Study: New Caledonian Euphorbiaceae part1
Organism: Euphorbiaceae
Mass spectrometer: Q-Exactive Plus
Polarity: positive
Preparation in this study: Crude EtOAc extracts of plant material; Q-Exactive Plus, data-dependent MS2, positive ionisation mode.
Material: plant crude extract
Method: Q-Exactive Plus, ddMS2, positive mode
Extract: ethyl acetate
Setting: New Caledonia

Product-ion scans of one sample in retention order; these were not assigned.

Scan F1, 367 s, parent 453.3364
95.0859,100
107.0859,73
109.1014,67
187.1483,61
63.9766,60
121.1014,55
233.1542,54
133.1013,53
135.1168,49
119.0856,49
145.1013,49
161.1325,48
159.1169,46
189.1636,46

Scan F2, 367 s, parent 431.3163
123.1170,100
95.0860,39
147.1169,36
109.1015,30
119.0857,25
81.0704,25
133.1010,24
161.1324,24
271.1682,23
413.3055,23
107.0859,20
121.1012,20
69.0706,18
135.1169,17

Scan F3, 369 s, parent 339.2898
69.0705,100
83.0861,76
95.0860,72
81.0704,62
97.1016,50
57.0706,45
55.0550,44
67.0549,38
109.1015,37
57.0343,36
121.1015,34
135.1169,24
71.0862,23
93.0703,23

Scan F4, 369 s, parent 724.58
724.5786,100
705.5646,5
706.5673,5
651.5067,2
652.5123,1
688.5604,1
707.5712,1

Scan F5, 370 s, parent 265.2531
69.0706,100
121.1015,95
95.0861,91
83.0862,90
81.0705,76
97.1017,72
135.1170,68
67.0550,51
109.1016,50
55.0550,41
57.0707,37
107.0860,36
93.0705,36
149.1327,27

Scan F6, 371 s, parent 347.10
328.0894,100
234.0840,55
262.0789,50
331.0764,48
329.0917,37
304.0894,36
233.0807,25
286.0788,20
310.0787,19
332.0785,18
261.0754,16
263.0811,14
305.0916,12
235.0858,12

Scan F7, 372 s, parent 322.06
322.0556,100
306.0287,23
308.0262,7
278.0334,6
307.0320,6
233.0358,3
289.0259,2

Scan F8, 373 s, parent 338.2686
296.2581,100
81.0704,57
95.0859,48
69.0704,45
139.1116,38
310.2737,35
121.1014,32
67.0548,32
338.2689,28
109.1014,28
278.2483,27
83.0859,26
93.0702,25
97.1015,24

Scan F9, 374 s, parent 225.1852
95.0860,100
81.0704,85
109.1015,67
67.0549,44
123.1171,30
69.0705,30
83.0861,22
97.1016,19
55.0550,18
57.0706,17
179.1795,11
71.0862,8
95.0496,8
93.0704,7

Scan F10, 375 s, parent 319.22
319.2216,100
81.0702,17
119.0853,17
306.0283,16
234.9902,16
95.0858,15
278.7933,14
60.0450,14
184.8618,14
51.9950,12
162.0486,11

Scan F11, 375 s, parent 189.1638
189.1637,100
133.1012,52
119.0857,31
147.1168,30
95.0859,30
107.0858,28
105.0702,21
81.0704,21
91.0546,15
93.0703,14
161.1324,12
109.1015,10
121.1014,10
67.0549,8

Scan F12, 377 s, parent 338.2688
296.2581,100
278.2473,29
95.0858,25
81.0703,23
261.2206,16
67.0548,15
140.1068,14
297.2611,12
109.1013,12
69.0705,10
60.0451,10
338.2693,10
121.1012,10
57.0705,9

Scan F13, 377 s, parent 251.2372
95.0860,100
81.0705,61
169.1588,52
109.1015,48
57.0343,40
67.0549,37
57.0706,36
71.0862,33
229.0748,28
69.0705,27
83.0861,20
121.1014,19
97.1016,15
55.0549,13

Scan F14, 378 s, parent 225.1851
95.0859,100
81.0704,79
109.1015,62
67.0549,37
123.1171,31
69.0705,28
83.0861,20
55.0550,20
97.1016,17
57.0706,16
179.1796,9
71.0861,8
95.0498,8
93.0702,7

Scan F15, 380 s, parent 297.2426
183.1380,100
95.0860,47
81.0704,40
69.0705,35
109.1013,27
71.0861,26
57.0705,24
67.0549,22
169.1588,22
121.1013,22
83.0860,22
153.1272,21
107.0858,17
135.1166,17

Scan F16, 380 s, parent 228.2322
228.2321,100
88.0761,19
102.0916,10
57.0706,8
74.0606,4
116.1071,4
71.0861,3
69.0706,2
95.0859,2
83.0860,2
85.1016,2
109.1016,2
130.1229,1
97.1018,1

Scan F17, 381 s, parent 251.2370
69.0705,100
95.0859,89
83.0859,70
81.0703,63
153.1273,48
67.0549,44
55.0185,44
109.1014,43
57.0706,33
91.0580,31
135.1168,30
55.0549,29
93.0703,29
107.0859,26

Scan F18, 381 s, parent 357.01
357.0106,100
341.9870,10
313.9918,4
340.9936,2
320.0440,1
342.9906,1
322.0421,1
312.9947,1
324.9852,1
268.9947,1
321.0471,1
304.0299,1

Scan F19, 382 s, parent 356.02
356.0166,100
339.9898,26
341.9871,24
311.9949,14
313.9913,9
320.0442,9
340.9936,9
313.0004,3
322.0424,3
302.0344,3
305.0214,2
310.9859,2
321.0500,2
266.9975,2

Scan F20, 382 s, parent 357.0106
357.0107,100
341.9872,11
313.9919,6
342.9904,3
343.9845,2
322.0423,2
314.9949,1
320.0441,1
268.9943,1
315.9893,1
324.9846,1
312.9836,1
304.0326,1

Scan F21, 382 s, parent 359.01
359.0084,100
343.9847,10
342.9907,5
315.9890,4
322.0415,3
314.9959,2
344.9887,1
323.0450,1
313.9904,1
304.0316,1
321.0475,1
326.9813,1
316.9932,1

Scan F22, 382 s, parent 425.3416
95.0859,100
161.1324,73
81.0704,69
109.1015,67
107.0859,66
121.1013,63
133.1012,62
119.0856,55
147.1167,53
135.1168,51
105.0702,46
205.1586,45
69.0704,41
175.1479,40

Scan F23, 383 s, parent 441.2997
261.2211,100
111.0806,57
55.0185,54
139.0753,50
181.0857,42
353.2837,32
153.0910,31
95.0859,30
109.1014,21
121.1014,21
107.0857,19
81.0703,18
123.1169,17
83.0860,16

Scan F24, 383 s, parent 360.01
360.0112,100
343.9845,31
315.9892,17
344.9881,10
322.0414,8
316.9932,3
323.0452,3
270.9929,2
304.0327,2
314.9816,2
326.9820,2
307.0171,2
293.0395,1
95.0858,1

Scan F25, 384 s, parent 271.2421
271.2417,100
109.1014,51
95.0859,44
149.1324,43
161.1324,41
175.1481,40
81.0704,39
121.1013,31
107.0858,30
135.1169,27
163.1480,27
201.1637,26
147.1167,25
215.1792,25

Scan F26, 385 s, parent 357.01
357.0106,100
341.9872,10
313.9921,4
340.9917,1
320.0446,1
342.9903,1
322.0419,1
95.0861,1
268.9940,1

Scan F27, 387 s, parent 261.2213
261.2212,100
81.0704,87
243.2106,87
95.0859,84
121.1013,73
135.1168,68
67.0548,57
93.0703,50
109.1014,48
107.0858,43
147.1168,34
149.1325,34
161.1323,32
69.0705,31

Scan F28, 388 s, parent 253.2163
225.2213,100
71.0498,88
95.0859,77
81.0704,61
57.0706,58
69.0705,53
109.1014,48
83.0860,42
71.0861,41
67.0549,38
85.1017,22
97.1016,22
55.0549,20
123.1170,15

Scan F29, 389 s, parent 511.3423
187.1480,100
173.1325,45
189.1637,43
387.3048,41
227.1794,41
201.1637,40
135.1168,39
229.1585,35
119.0857,30
465.3363,23
213.1637,21
265.1953,19
95.0859,18
121.1013,18

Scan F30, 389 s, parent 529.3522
187.1481,100
189.1640,73
89.0602,55
63.9006,54
175.1481,44
161.1321,41
529.3480,40
135.1170,37
107.0859,37
95.0860,36
173.1326,34
201.1633,33
71.0861,32
81.0704,31

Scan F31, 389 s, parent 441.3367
189.1637,100
187.1479,95
95.0859,71
119.0856,59
109.1014,56
107.0858,52
135.1168,52
121.1013,48
191.1795,43
81.0704,43
161.1323,43
133.1012,42
147.1168,40
203.1792,38

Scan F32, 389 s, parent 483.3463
187.1481,100
189.1638,54
95.0859,34
163.1480,31
119.0858,26
109.1014,22
201.1638,22
175.1481,21
107.0858,19
135.1168,19
149.1324,18
121.1013,17
215.1796,17
123.1169,16

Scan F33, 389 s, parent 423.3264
189.1638,100
187.1481,90
95.0859,79
109.1014,67
107.0858,58
121.1013,57
119.0857,57
147.1168,57
135.1169,55
161.1325,52
175.1481,48
133.1012,48
81.0704,46
377.3199,45

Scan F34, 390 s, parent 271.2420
271.2419,100
201.1637,58
175.1481,46
109.1015,36
95.0859,30
105.0702,28
215.1794,26
161.1323,26
149.1323,25
81.0703,25
189.1638,23
119.0857,20
163.1480,20
107.0858,18

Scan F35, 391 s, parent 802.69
109.1014,100
123.1170,45
95.0859,38
121.1013,37
113.0963,35
69.0705,34
135.1168,30
149.1324,27
137.1324,23
107.0859,19
83.0861,18
151.1481,16
81.0704,15
163.1480,14

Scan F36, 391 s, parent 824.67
824.6664,100
805.6539,6
806.6535,4
788.6535,1
779.6766,1
787.6469,1

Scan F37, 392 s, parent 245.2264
149.1324,100
95.0859,99
135.1168,84
245.2263,80
81.0703,69
121.1013,68
109.1014,60
163.1479,57
107.0858,53
189.1637,52
123.1170,52
175.1480,50
161.1324,47
97.1015,41

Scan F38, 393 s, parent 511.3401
246.1591,100
247.1664,50
245.1513,18
511.3420,12
231.1354,9
162.1016,7
63.8854,7
229.1571,4
248.1697,4
287.1618,4
218.1646,3
95.0860,3
83.0862,3
109.1016,2

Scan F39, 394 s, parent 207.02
115.9643,100
133.9747,29
111.0807,14
95.0860,4
184.0016,4
189.1638,4
123.0806,3
116.9729,3
109.1014,2
133.1013,2
156.9905,2
119.0857,2

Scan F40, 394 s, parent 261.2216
93.0703,100
121.1014,89
107.0858,81
135.1169,76
81.0704,75
261.2213,65
95.0859,63
149.1325,62
79.0548,51
243.2106,50
67.0548,45
163.1481,42
109.1014,34
133.1013,31

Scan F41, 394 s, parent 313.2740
57.0706,100
71.0861,77
85.1017,46
95.0859,39
57.0342,37
81.0704,23
109.1015,20
83.0860,19
69.0706,16
67.0549,15
55.0550,12
313.2750,12
97.1015,8
218.8683,8

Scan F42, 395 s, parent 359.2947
109.1014,100
95.0859,79
121.1012,49
127.1117,45
133.1012,39
107.0858,38
135.1167,34
189.1636,28
147.1166,26
229.1948,26
85.0652,25
119.0856,25
161.1323,24
173.1326,22

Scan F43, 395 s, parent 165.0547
165.0545,100
115.9642,86
116.9720,23
133.9746,11
113.9639,10
109.0650,7
142.9664,4
84.9462,4
102.9566,3
63.9219,3
72.9376,3
131.9742,2
137.0599,2

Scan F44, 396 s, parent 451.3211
451.3212,100
433.3102,31
205.1586,9
434.3141,7
187.1484,5
299.2006,5
133.1011,4
233.1536,3
109.1015,3
423.3252,3
119.0857,3
95.0859,3
107.0857,3
121.1012,3

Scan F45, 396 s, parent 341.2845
95.0859,100
121.1013,76
107.0858,65
109.1014,61
189.1637,56
133.1011,43
81.0703,43
135.1168,38
147.1166,34
57.0706,32
161.1325,32
123.1170,30
119.0857,30
69.0704,30

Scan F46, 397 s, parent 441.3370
189.1639,100
187.1483,93
95.0860,55
81.0705,53
119.0857,42
147.1169,41
121.1014,40
107.0859,40
109.1015,39
203.1795,36
135.1170,36
161.1326,34
133.1014,31
201.1639,30

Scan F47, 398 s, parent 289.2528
163.1480,100
149.1324,29
123.1169,16
107.0858,12
109.1014,12
81.0703,11
95.0859,9
164.1514,9
121.1013,7
289.2520,6
135.1168,5
67.0548,5
93.0703,4
69.0704,4

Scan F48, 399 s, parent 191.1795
191.1794,100
121.1013,72
95.0859,65
135.1169,64
109.1014,37
107.0858,36
69.0705,24
149.1324,22
93.0703,19
83.0860,17
81.0704,11
97.1016,9
123.1169,6
55.0549,5

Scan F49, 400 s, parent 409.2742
95.0860,100
81.0704,88
105.0339,85
149.1325,84
107.0859,84
151.1118,84
121.1014,79
269.2264,70
69.0705,70
139.1117,66
109.1015,66
93.0704,54
135.1169,49
173.1325,48

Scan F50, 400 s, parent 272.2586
69.0705,100
83.0860,88
97.1016,67
57.0706,48
55.0550,42
95.0860,38
71.0862,31
121.1015,30
81.0704,27
107.0858,21
109.1014,19
135.1169,19
111.1172,19
100.0760,19

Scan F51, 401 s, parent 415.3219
95.0860,100
191.1432,89
135.1169,71
121.1015,69
109.1015,65
173.1326,58
107.0859,55
149.1326,54
177.1275,54
147.1169,51
159.1170,49
133.1012,48
81.0704,46
205.1590,44

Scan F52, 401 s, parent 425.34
425.3418,100
95.0860,75
205.1587,70
329.2473,61
109.1015,49
81.0704,45
407.3307,41
137.1325,40
133.1012,39
121.1013,37
147.1169,35
355.2632,35
89.0602,34
107.0859,33

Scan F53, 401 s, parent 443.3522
95.0859,100
109.1015,93
81.0704,85
69.0705,85
107.0859,72
83.0861,69
121.1014,65
135.1170,64
133.1012,63
147.1167,61
123.1170,54
285.2209,51
149.1327,51
93.0704,43

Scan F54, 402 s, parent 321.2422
83.0497,100
95.0860,54
81.0704,38
121.1014,36
105.0702,27
189.1639,22
119.0859,21
107.0859,20
161.1321,18
135.1168,17
125.0962,16
93.0705,15
69.0705,15
109.1016,14

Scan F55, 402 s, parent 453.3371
95.0860,100
453.3398,99
201.1636,97
175.1482,79
119.0857,77
187.1478,67
109.1015,67
107.0858,64
133.1013,62
121.1013,60
205.1588,58
147.1168,56
145.1011,49
435.3281,48

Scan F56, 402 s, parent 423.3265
149.1325,100
189.1637,95
233.1536,89
109.1015,85
207.1743,83
95.0860,78
121.1014,71
119.0857,71
105.0702,70
187.1482,62
107.0858,61
147.1168,58
135.1169,57
133.1013,51

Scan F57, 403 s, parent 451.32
217.1587,100
233.1536,74
451.3226,69
175.1481,50
119.0857,41
105.0702,39
95.0859,27
189.1636,26
433.3098,25
109.1014,25
405.3146,24
187.1478,24
121.1014,24
145.1012,24

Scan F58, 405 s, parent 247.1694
201.1640,100
133.1014,15
202.1674,12
145.1014,10
247.1693,7
159.1171,5
131.0858,4
107.0860,4
119.0858,4
161.1327,4
95.0860,4
219.1745,3
121.1015,3
105.0704,3

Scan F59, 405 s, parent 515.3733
191.1795,100
95.0860,57
121.1013,48
109.1015,45
189.1640,42
515.3757,41
441.3372,36
201.1638,36
217.1590,36
135.1171,31
203.1795,30
263.1638,30
163.1483,28
107.0859,27

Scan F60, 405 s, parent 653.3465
304.0968,100
525.2889,52
276.0656,29
261.0422,26
305.1028,24
523.2730,22
507.2394,21
262.0860,17
303.0539,15
321.0996,13
521.2576,12
287.0691,12
279.0858,11
509.2573,11
